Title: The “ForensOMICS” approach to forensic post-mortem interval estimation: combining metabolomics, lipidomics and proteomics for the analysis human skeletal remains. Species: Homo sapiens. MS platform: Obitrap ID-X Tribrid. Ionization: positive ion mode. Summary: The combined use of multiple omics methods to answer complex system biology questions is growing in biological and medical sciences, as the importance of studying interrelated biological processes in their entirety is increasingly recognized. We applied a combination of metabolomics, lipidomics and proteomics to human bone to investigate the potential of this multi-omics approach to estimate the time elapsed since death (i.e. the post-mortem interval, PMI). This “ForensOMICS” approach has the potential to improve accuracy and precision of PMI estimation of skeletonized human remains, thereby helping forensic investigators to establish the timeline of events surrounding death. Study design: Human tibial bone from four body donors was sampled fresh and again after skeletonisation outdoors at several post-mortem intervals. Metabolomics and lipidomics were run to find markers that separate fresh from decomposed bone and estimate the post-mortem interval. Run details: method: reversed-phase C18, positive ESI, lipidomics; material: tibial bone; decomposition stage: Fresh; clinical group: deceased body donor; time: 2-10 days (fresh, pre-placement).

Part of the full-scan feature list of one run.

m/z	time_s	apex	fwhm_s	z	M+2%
555.3538	95	7.9e5	6	-	-
630.3464	95	7.2e5	4	-	-
533.3411	95	5.6e5	7	2	-
665.9214	95	1.4e6	7	-	-
511.3281	95	6.0e5	5	-	-
927.4696	96	6.1e5	5	-	-
833.4186	96	6.0e5	6	-	-
692.3728	97	1.0e6	4	-	-
722.3841	97	9.1e5	4	1	-
678.3602	97	7.6e5	4	-	-
517.7909	97	6.7e5	5	-	-
770.3832	97	6.4e5	4	-	-
696.3697	97	6.3e5	5	-	-
651.3476	97	6.2e5	2	1	-
564.3589	97	2.3e6	5	1	-
608.3855	97	1.5e6	5	1	-
652.4115	97	1.4e6	4	1	-
696.4382	97	9.5e5	4	-	-
649.3338	97	7.1e5	5	-	-
740.4643	97	5.6e5	6	-	-
665.3654	97	5.5e5	7	-	-
708.3726	97	5.4e5	6	-	-
750.3806	98	6.1e5	5	-	-
538.2992	98	6.1e5	5	-	-
425.2518	98	5.6e5	4	-	-
566.2940	98	5.4e5	6	-	-
625.3317	98	5.3e5	4	-	-
384.1887	98	7.0e5	3	-	-
481.2414	98	6.7e5	4	-	-
588.2768	98	6.6e5	3	-	-
742.3871	98	5.9e5	7	-	-
621.3376	98	5.6e5	5	-	-
714.3592	98	5.6e5	10	-	-
371.2287	100	1.4e6	3	-	-
376.1966	100	1.4e6	4	-	-
489.2444	100	1.3e6	5	-	-
525.2879	100	1.1e6	3	-	-
481.2619	100	1.0e6	3	-	-
467.2621	100	1.0e6	4	-	-
424.2199	100	9.5e5	6	-	-
453.2467	100	9.2e5	4	-	-
382.2095	100	8.9e5	3	-	-
503.2605	100	8.9e5	5	-	-
447.2339	100	8.7e5	6	-	-
519.2551	100	8.2e5	3	-	-
392.1919	100	8.0e5	3	-	-
487.2287	100	7.5e5	4	-	-
517.2395	100	7.1e5	3	-	-
367.1983	100	6.9e5	5	-	-
461.7947	100	6.7e5	3	-	-
477.2449	100	6.6e5	5	-	-
396.2251	100	6.4e5	5	-	-
495.2573	100	6.4e5	6	-	-
635.3524	100	6.4e5	3	-	-
526.2985	100	6.2e5	5	-	-
548.2822	100	6.1e5	3	-	-
370.2094	100	5.7e5	3	-	-
506.3180	100	5.6e5	4	-	-
546.2660	100	5.6e5	3	-	-
549.3431	100	5.6e5	4	-	-
363.1647	100	5.5e5	5	-	-
393.2109	100	1.2e6	5	1	-
437.2363	100	1.2e6	4	-	-
438.2361	100	5.7e5	5	-	-
418.2074	101	6.0e5	4	-	-
397.2088	101	6.2e5	6	-	-
689.4271	102	1.1e6	3	2	-
667.4144	102	1.0e6	6	2	-
475.2651	102	9.7e5	5	-	-
453.2108	102	9.7e5	4	-	-
772.4688	102	7.0e5	2	-	-
728.4433	102	6.8e5	3	-	-
684.4167	102	6.3e5	5	-	-
432.2233	102	6.1e5	6	-	-
419.1909	102	6.1e5	6	-	-
404.2281	102	5.7e5	5	-	-
432.2624	102	5.7e5	3	-	-
544.2859	102	5.5e5	4	-	-
623.3879	102	1.7e6	5	2	-
645.4013	102	1.0e6	5	2	-
355.1981	102	7.0e5	6	-	-
557.3481	104	2.0e6	7	2	-
601.3747	104	1.9e6	5	2	-
579.3616	104	1.9e6	6	2	-
1096.6610	104	6.3e5	3	-	-
535.3354	105	2.0e6	7	2	-
513.3222	105	2.0e6	7	2	-
491.3096	106	1.7e6	6	2	-
920.5571	107	2.5e6	3	1	-
964.5836	107	1.6e6	3	1	-
469.2964	107	1.3e6	6	2	-
1008.6092	107	1.1e6	6	1	22
719.4453	107	1.1e6	3	2	-
793.0644	107	9.0e5	3	-	-
1052.6353	107	8.6e5	3	1	-
469.3617	107	8.2e5	2	-	-
1140.8180	107	7.9e5	3	-	-
447.2835	107	7.5e5	7	2	-
700.4270	108	2.7e6	6	1	17
653.4062	108	2.4e6	5	2	-
675.4190	108	2.2e6	5	2	-
656.4011	108	2.1e6	6	1	-
1068.6462	108	1.9e6	8	1	-
697.4319	108	1.8e6	3	2	-
1036.7713	108	1.6e6	3	1	-
1124.8231	108	1.4e6	2	1	-
367.2701	108	1.3e6	6	-	-
1168.8497	108	1.1e6	2	1	-
1112.6714	108	1.1e6	3	1	34
389.2521	108	1.1e6	3	-	-
1156.6981	108	1.0e6	3	1	-
1052.7662	108	9.3e5	2	1	-
772.6141	108	9.2e5	3	-	-
809.4079	108	8.3e5	5	-	-
853.4336	108	8.0e5	3	1	-
1096.7924	108	8.0e5	3	1	-
949.7218	108	8.0e5	2	-	-
384.2966	108	8.0e5	6	-	-
1081.8007	108	7.8e5	3	-	-
615.4871	108	7.8e5	34	-	-
665.4216	108	6.8e5	2	-	-
544.3440	108	6.7e5	9	2	-
765.3824	108	6.6e5	6	-	-
621.3948	108	6.3e5	3	-	-
721.3566	108	6.3e5	2	-	-
776.5730	108	6.0e5	3	-	-
741.4589	108	6.0e5	6	2	-
635.4139	108	5.9e5	7	-	-
844.5859	108	5.9e5	3	2	-
941.4861	108	5.5e5	3	-	-
591.3872	108	5.5e5	7	-	-
543.3407	110	2.2e6	9	2	-
565.8552	111	1.9e6	8	2	-
612.3745	111	1.6e6	7	1	-
568.3485	111	1.0e6	8	1	-
753.4726	111	8.1e5	7	-	-
1026.6276	111	6.6e5	7	-	-
665.7972	111	5.6e5	8	-	-
1024.6204	112	2.3e6	5	-	-
521.3278	113	2.3e6	8	2	-
524.3224	113	6.2e5	6	-	-
499.3150	114	2.0e6	7	2	-
1025.6239	114	1.3e6	6	-	-
683.4243	114	1.1e6	6	2	-
705.4377	114	9.2e5	8	2	-
727.4504	114	6.6e5	7	2	-
728.5887	114	6.2e5	9	-	-
850.5217	114	6.0e5	6	-	-
409.2571	114	5.4e5	12	-	-
661.4115	115	1.2e6	7	2	-
617.3849	115	2.4e6	5	2	-
639.3982	115	2.2e6	5	2	-
595.3720	115	2.1e6	6	1	-
356.2803	115	1.1e6	12	-	-
477.3019	115	1.0e6	4	2	-
510.0339	115	7.0e5	3	3	-
364.3429	115	6.8e5	8	-	-
525.0437	115	6.0e5	3	-	-
567.0277	115	5.7e5	9	-	-
680.8068	115	5.7e5	7	-	-
797.4981	115	5.4e5	8	-	-
538.0116	115	5.3e5	6	-	-
595.8737	117	1.3e6	6	-	-
1128.6833	117	9.8e5	6	1	21
408.3694	117	9.8e5	10	1	-
1172.7097	117	8.1e5	4	1	-
806.4959	117	7.8e5	6	-	-
573.3588	118	1.6e6	7	2	-
1084.6570	118	1.4e6	6	1	30
551.3462	118	1.2e6	6	2	-
636.4467	118	8.6e5	9	-	-
452.3955	119	1.1e6	11	-	-
358.2960	120	2.5e6	7	1	-
1040.6307	120	2.2e6	5	1	26
997.6078	120	1.6e6	6	1	-
529.3328	120	1.0e6	5	2	-
552.3511	120	6.6e5	8	-	-
418.3537	120	5.8e5	8	-	-
996.6045	121	2.3e6	6	-	-
628.3849	121	2.0e6	6	1	-
857.5990	123	2.2e6	22	-	-
1080.7977	123	1.7e6	8	-	-
584.3585	123	1.3e6	6	1	-
854.5829	123	1.2e6	5	1	-
993.7487	123	9.2e5	10	-	-
607.7646	123	9.1e5	6	-	-
1184.8446	123	8.4e5	13	-	-
898.6096	123	8.4e5	6	1	-
866.6002	123	7.2e5	17	-	-
412.3220	123	7.1e5	5	1	89
540.3323	123	6.9e5	5	1	-
422.3849	123	6.9e5	13	1	-
391.2466	123	6.9e5	6	-	-
665.7971	123	6.5e5	8	-	-
1141.8214	123	5.9e5	9	-	-
731.4595	123	5.7e5	10	-	-
673.4960	123	5.5e5	6	-	-
942.6365	123	5.4e5	6	-	-
753.9738	123	5.3e5	17	-	-
810.5574	125	1.4e6	5	1	-
528.4081	125	8.2e5	11	-	-
483.4093	125	6.6e5	12	-	-
508.3260	125	6.0e5	6	3	-
584.4378	125	5.8e5	11	-	-
735.0232	125	5.6e5	20	-	-
496.3063	125	5.4e5	3	-	-
820.4996	126	2.3e6	6	1	18
766.5313	126	2.1e6	6	1	16
353.2692	126	9.1e5	10	-	-
483.3772	126	9.0e5	47	1	-
416.3379	126	8.5e5	9	1	-
395.2777	126	7.6e5	10	1	-
638.9732	126	6.1e5	9	-	-
776.4737	128	1.4e6	5	1	-
371.3278	128	7.6e5	5	1	-
722.5053	129	2.6e6	6	1	13
732.4480	129	1.6e6	4	1	15
1052.7664	129	1.4e6	3	1	-
393.2623	129	1.0e6	9	-	-
923.6375	129	1.0e6	5	-	-
1140.8187	129	9.8e5	13	-	-
905.6960	129	9.2e5	3	-	-
519.3775	129	8.6e5	24	-	-
968.1661	129	7.5e5	3	-	-
921.6911	129	6.5e5	3	-	-
575.4130	129	6.0e5	3	-	-
628.4998	129	5.9e5	3	-	-
864.6248	129	5.7e5	6	-	-
634.4530	131	2.4e6	6	1	-
494.3246	131	1.4e6	6	1	-
688.4213	131	9.2e5	4	1	-
651.4559	131	8.7e5	10	-	-
945.6526	131	8.2e5	2	-	-
593.0888	131	7.9e5	4	-	-
709.9470	131	7.1e5	2	-	-
703.4761	131	7.0e5	15	-	-
526.3953	131	5.6e5	3	-	-
520.3396	133	2.1e6	7	-	-
590.4267	133	1.7e6	6	1	-
403.2337	133	1.1e6	6	-	-
425.2157	133	6.5e5	5	-	-
820.5991	133	6.2e5	8	-	-
521.3435	134	7.4e5	8	-	-
546.4008	135	1.7e6	6	1	-
732.5474	135	1.5e6	6	1	-
519.3774	135	1.0e6	4	-	-
776.5735	135	8.5e5	8	1	-
510.0337	135	6.7e5	4	-	-
656.4537	135	6.2e5	6	-	-
688.5210	137	2.0e6	6	1	-
880.6151	137	8.8e5	3	-	-
1037.7744	137	8.0e5	4	-	-
1081.8012	137	8.0e5	6	-	-
946.1540	137	6.5e5	4	-	-
705.4911	137	6.4e5	14	-	-
656.7877	137	6.2e5	7	-	-
665.9219	137	5.3e5	6	-	-
644.4949	137	2.6e6	7	-	-
502.3749	137	1.5e6	4	1	-
612.7616	137	7.5e5	11	-	-
931.6355	137	6.8e5	4	2	-
641.7781	137	6.6e5	6	3	-
395.2778	137	6.1e5	6	-	-
612.4270	139	1.3e6	4	-	-
627.1025	139	9.4e5	7	-	-
645.4981	139	9.0e5	7	-	-
418.3538	139	5.4e5	5	-	-
502.3173	141	2.5e6	5	1	-
658.5107	141	2.5e6	17	-	-
843.5836	141	2.4e6	7	2	-
865.5966	141	2.2e6	2	2	-
879.6116	141	1.7e6	2	2	-
887.6105	141	1.5e6	2	2	-
583.0762	141	1.3e6	9	3	-
508.1892	141	1.3e6	3	1	30
507.2724	141	1.3e6	4	1	-
597.7518	141	1.3e6	5	3	-
816.6408	141	1.2e6	2	-	-
901.6252	141	1.1e6	3	-	-
790.5891	141	1.1e6	2	-	-
909.6228	141	1.0e6	2	2	-
687.4331	141	9.9e5	2	-	-
458.3486	141	8.3e5	5	-	-
627.4369	141	7.5e5	7	3	-
502.3392	141	7.4e5	5	-	-
578.4134	141	7.3e5	7	-	-
613.0960	141	7.2e5	6	-	-
775.4853	141	7.0e5	3	-	-
703.5402	141	5.9e5	3	-	-
463.1317	141	5.7e5	7	1	-
651.7908	141	5.4e5	2	-	-
823.0751	142	5.5e5	7	-	-
557.4452	143	1.1e6	5	-	-
801.0626	143	7.0e5	6	-	-
553.7256	144	1.6e6	8	3	-
539.0502	144	1.5e6	8	1	-
568.4008	144	1.5e6	6	3	-
822.5737	144	1.5e6	5	-	-
513.4199	144	1.2e6	6	-	-
539.7189	144	7.7e5	7	-	-
583.7448	144	7.9e5	7	-	-
702.5370	146	2.3e6	13	-	-
904.6930	146	1.9e6	5	-	-
1124.8238	146	1.7e6	2	-	-
544.3379	146	1.6e6	6	1	-
539.3846	146	1.4e6	8	-	-
1008.7396	146	1.4e6	4	-	-
964.7140	146	1.4e6	4	-	-
1169.8533	146	1.1e6	2	-	-
1081.8019	146	1.1e6	4	1	-
1140.8193	146	1.1e6	2	-	-
524.7092	146	1.1e6	10	3	-
1053.7686	146	7.9e5	2	-	-
1185.8478	146	7.1e5	5	-	-
877.6645	146	7.1e5	3	-	-
399.3591	146	5.8e5	6	-	-
819.5115	146	5.4e5	3	-	-
517.3717	146	5.3e5	6	-	-
757.0362	146	7.7e5	9	-	-
468.3903	148	2.7e6	8	1	-
509.6994	148	1.6e6	3	3	-
352.3217	148	1.2e6	8	-	-
524.3610	148	1.0e6	7	-	-
495.0241	148	5.7e5	3	-	-
402.3587	149	8.2e5	6	1	-
1097.7951	149	6.8e5	6	-	-
356.3531	150	1.0e6	6	1	-
424.3643	152	2.6e6	6	1	-
452.3955	152	1.4e6	5	1	-
735.0231	152	1.2e6	6	-	-
408.3693	152	9.5e5	7	1	-
538.0116	152	7.2e5	3	-	-
456.2309	152	7.0e5	4	-	-
508.3267	152	5.6e5	9	-	-
407.3378	152	5.5e5	4	-	-
510.3561	154	2.0e6	6	1	-
448.3641	154	6.8e5	6	-	-
380.3382	154	6.2e5	7	-	-
420.3328	154	8.6e5	5	1	-
363.3112	154	8.5e5	7	1	-
371.1023	157	1.2e6	5	1	16
554.1762	157	8.7e5	5	1	35
680.4742	157	5.8e5	12	3	-
582.2075	157	1.6e6	4	1	42
665.7973	157	7.2e5	8	1	-
364.3429	157	6.3e5	7	-	-
651.1218	159	9.1e5	9	3	-
666.1318	159	6.8e5	8	3	-
967.6642	159	6.0e5	9	-	-
518.3695	159	1.5e6	6	-	-
1184.8447	159	1.4e6	5	1	27
687.4810	159	1.1e6	12	-	-
946.1535	159	8.8e5	6	2	-
637.1154	160	6.2e5	9	-	-
523.3253	160	6.2e5	4	1	-
685.4657	160	5.4e5	8	-	-
1140.8191	161	1.8e6	7	1	20
621.7709	161	1.7e6	6	3	-
636.4469	161	1.1e6	7	3	-
628.5001	161	8.3e5	6	1	-
924.6418	161	7.7e5	7	-	-
607.0955	162	1.9e6	8	3	-
708.5415	162	6.5e5	20	1	-
1052.7663	164	2.6e6	8	1	25
901.6257	164	2.2e6	5	2	-
923.6384	164	1.4e6	7	2	-
1124.8245	164	1.4e6	7	-	-
1037.7745	164	1.1e6	6	-	-
593.0889	164	9.9e5	10	-	-
584.4738	164	9.5e5	10	-	-
622.4402	164	8.6e5	10	-	-
945.6519	164	8.5e5	8	-	-
861.6696	164	6.6e5	9	-	-
592.4200	164	1.9e6	10	-	-
592.7546	166	1.9e6	11	-	-
563.4035	166	2.5e6	10	-	-
546.3535	166	2.5e6	5	1	7
577.7446	166	2.3e6	8	3	-
629.4744	166	5.6e5	13	-	-
1080.7987	169	1.4e6	4	1	-
563.7379	169	1.4e6	8	-	-
550.3871	169	1.3e6	5	1	-
949.7227	169	8.9e5	4	-	-
533.7186	169	2.7e6	8	3	-
1168.8500	169	1.6e6	3	1	24
358.3688	169	1.1e6	4	1	-
540.4477	169	1.1e6	6	1	-
1125.8278	169	1.0e6	4	1	-
452.3956	169	9.3e5	5	-	-
571.4628	169	8.7e5	5	1	-
703.5405	169	7.6e5	3	-	-
476.3076	169	7.3e5	3	-	-
510.4371	169	7.3e5	8	-	-
378.3590	169	6.9e5	8	-	-
946.1537	169	6.2e5	5	-	-
735.0233	169	6.0e5	3	-	-
817.6450	169	5.9e5	3	-	-
537.6773	169	5.4e5	2	-	-
354.3374	169	5.4e5	5	-	-
837.0908	170	1.1e6	6	-	-
